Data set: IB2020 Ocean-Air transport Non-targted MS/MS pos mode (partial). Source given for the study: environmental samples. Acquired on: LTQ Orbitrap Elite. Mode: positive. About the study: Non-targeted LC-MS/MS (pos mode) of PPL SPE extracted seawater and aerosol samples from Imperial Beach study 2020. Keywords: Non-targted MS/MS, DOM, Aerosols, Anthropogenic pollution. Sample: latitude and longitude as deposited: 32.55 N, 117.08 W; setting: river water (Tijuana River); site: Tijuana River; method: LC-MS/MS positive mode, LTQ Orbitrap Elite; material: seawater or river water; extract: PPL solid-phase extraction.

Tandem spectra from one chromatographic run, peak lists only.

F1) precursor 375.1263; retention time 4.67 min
303.1776/1
375.1246/100

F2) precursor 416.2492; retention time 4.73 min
66.0025/9
69.0400/11
70.0178/11
80.0568/10
115.0753/11
117.0541/96
161.0805/23
193.0512/12
353.1486/12
405.2467/13
407.9984/13
416.2507/100

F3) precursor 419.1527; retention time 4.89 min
419.1459/100
419.1885/37

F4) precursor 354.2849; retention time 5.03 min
353.0359/5
353.0947/11
354.0384/23
354.0943/33
354.1297/23
354.1696/100
354.2063/69
354.2354/12

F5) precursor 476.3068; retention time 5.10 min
405.2082/100

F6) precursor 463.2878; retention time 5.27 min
463.2183/15
463.2897/100

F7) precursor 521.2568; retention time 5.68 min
449.2694/1
521.2557/100

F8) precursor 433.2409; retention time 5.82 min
148.1117/2
433.2379/100

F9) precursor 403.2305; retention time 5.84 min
331.2079/27
345.1870/2
403.2318/100

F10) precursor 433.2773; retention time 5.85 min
433.2370/30
433.2816/100

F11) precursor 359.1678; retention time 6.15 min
359.1675/44
359.2032/100

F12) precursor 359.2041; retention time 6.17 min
359.1681/28
359.2037/100

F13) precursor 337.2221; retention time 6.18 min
67.9843/13
78.9226/10
101.0590/11
126.9537/11
141.8989/12
150.9332/10
153.0952/11
213.1120/10
277.0977/47
277.1567/22
303.0213/13
305.0888/36
319.1579/19
323.0682/100
325.0107/11
335.0082/23

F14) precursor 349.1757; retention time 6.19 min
58.0777/19
84.0598/20
102.0946/20
145.9666/21
230.0663/20
234.2783/20
246.0866/41
317.1488/100
317.1909/38
331.2066/46
334.0398/22

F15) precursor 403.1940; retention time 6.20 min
136.0612/1
310.2010/1
342.2266/1
403.1911/100

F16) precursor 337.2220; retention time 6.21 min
73.0641/68
88.9130/34
94.8709/32
145.0846/100
249.2952/33
277.1001/34
303.0205/33
305.0881/63
305.1492/90
305.1872/46
319.0992/32
319.1365/58
323.0675/70
335.0118/76

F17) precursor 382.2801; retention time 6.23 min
381.0669/14
382.0622/23
382.1200/17
382.1642/10
382.2036/43
382.2449/46
382.2938/100
382.3458/94

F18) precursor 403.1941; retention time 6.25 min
403.1897/100
403.2398/30

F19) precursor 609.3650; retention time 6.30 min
257.1313/26
359.1962/29
484.2794/100

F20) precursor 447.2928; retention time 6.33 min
447.2114/87
447.2987/100
447.3681/3

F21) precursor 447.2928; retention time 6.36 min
447.2073/27
447.2953/100

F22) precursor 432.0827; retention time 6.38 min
67.8921/1
79.0505/1
102.0462/1
164.0690/1
214.1675/1
222.1509/1
224.9867/1
267.7904/1
308.1498/5
311.3201/1
331.2368/1
398.0088/1
432.0800/100

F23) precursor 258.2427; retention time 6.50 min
214.0405/1
228.0565/1
238.0400/1
242.0356/1
255.0216/1
258.2417/100

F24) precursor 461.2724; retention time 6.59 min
389.2496/25
403.2290/3
429.2348/1
455.9938/1
461.2788/100

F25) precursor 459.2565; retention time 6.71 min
387.2337/34
459.2544/100

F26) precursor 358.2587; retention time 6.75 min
60.0804/2
81.0694/9
85.0278/5
95.0849/10
137.1319/25
144.1007/3
145.0486/3
155.1425/28
281.1735/2
299.1847/8
358.2605/100

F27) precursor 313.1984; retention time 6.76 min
271.1505/2
313.1972/100

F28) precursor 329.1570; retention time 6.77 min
56.9644/1
136.9745/1
329.1555/100

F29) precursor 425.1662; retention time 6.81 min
173.0645/10
177.1285/3
192.0798/25
207.0908/100
209.0984/4
235.0970/22
258.1027/4
341.1740/5
379.1507/6
408.9993/3

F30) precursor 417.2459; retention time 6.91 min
416.2768/1
417.2086/12
417.2461/100

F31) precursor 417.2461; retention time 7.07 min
417.2083/21
417.2482/100

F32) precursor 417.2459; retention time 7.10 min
417.2010/100
417.2443/67

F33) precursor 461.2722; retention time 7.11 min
136.0613/1
461.2780/100

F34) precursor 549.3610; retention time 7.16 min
549.2761/34
549.3627/100

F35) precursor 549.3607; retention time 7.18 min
549.2911/19
549.3612/100

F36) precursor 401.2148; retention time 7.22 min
99.0435/1
401.2124/100

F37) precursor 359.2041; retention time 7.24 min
358.2740/1
359.0854/6
359.2027/100
359.2395/22

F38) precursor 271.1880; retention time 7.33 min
251.0480/1
259.0522/1
271.1878/100

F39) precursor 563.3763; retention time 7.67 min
563.3036/12
563.3739/100

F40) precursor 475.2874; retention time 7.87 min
475.2396/100
475.2883/20

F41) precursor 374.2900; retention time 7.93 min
92.8614/1
116.0699/35
125.8612/1
130.0856/28
144.1011/5
158.1166/3
188.0909/4
216.1221/10
230.0659/1
234.1318/1
267.8278/1
300.2530/5
313.2543/3
314.2680/4
374.2905/100

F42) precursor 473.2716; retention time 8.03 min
473.2699/100

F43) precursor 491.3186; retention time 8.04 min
490.2946/11
490.3475/3
491.3164/100

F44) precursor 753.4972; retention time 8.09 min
753.4943/100
753.6628/3

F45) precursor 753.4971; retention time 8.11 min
753.4932/100

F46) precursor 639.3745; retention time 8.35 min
149.9889/1
166.0854/11
182.1163/4
208.0957/28
226.1049/1
233.1625/1
291.1689/100
301.1526/9
305.1849/4
307.1990/3
309.1791/2
319.1621/3
333.1793/20
351.1876/5

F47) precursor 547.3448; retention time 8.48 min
547.3436/100

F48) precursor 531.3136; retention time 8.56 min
531.3118/100

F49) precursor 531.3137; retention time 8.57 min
531.3117/100

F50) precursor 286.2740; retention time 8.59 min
118.0856/5
286.2731/100

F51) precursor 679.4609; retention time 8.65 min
679.4583/100
679.6010/3

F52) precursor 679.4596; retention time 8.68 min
679.4577/100

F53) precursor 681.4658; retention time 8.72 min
680.4601/48
681.4630/100

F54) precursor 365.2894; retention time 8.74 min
293.9164/100

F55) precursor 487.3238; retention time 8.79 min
445.2755/1
487.3225/100

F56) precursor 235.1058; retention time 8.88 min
111.0530/19
151.0384/48
152.0417/3
161.1316/1
207.1372/1
235.1054/100

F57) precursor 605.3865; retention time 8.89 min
605.3846/100

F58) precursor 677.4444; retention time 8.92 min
676.3517/1
677.4409/100

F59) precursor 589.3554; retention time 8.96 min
589.3525/100

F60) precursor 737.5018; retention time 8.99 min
737.4990/100
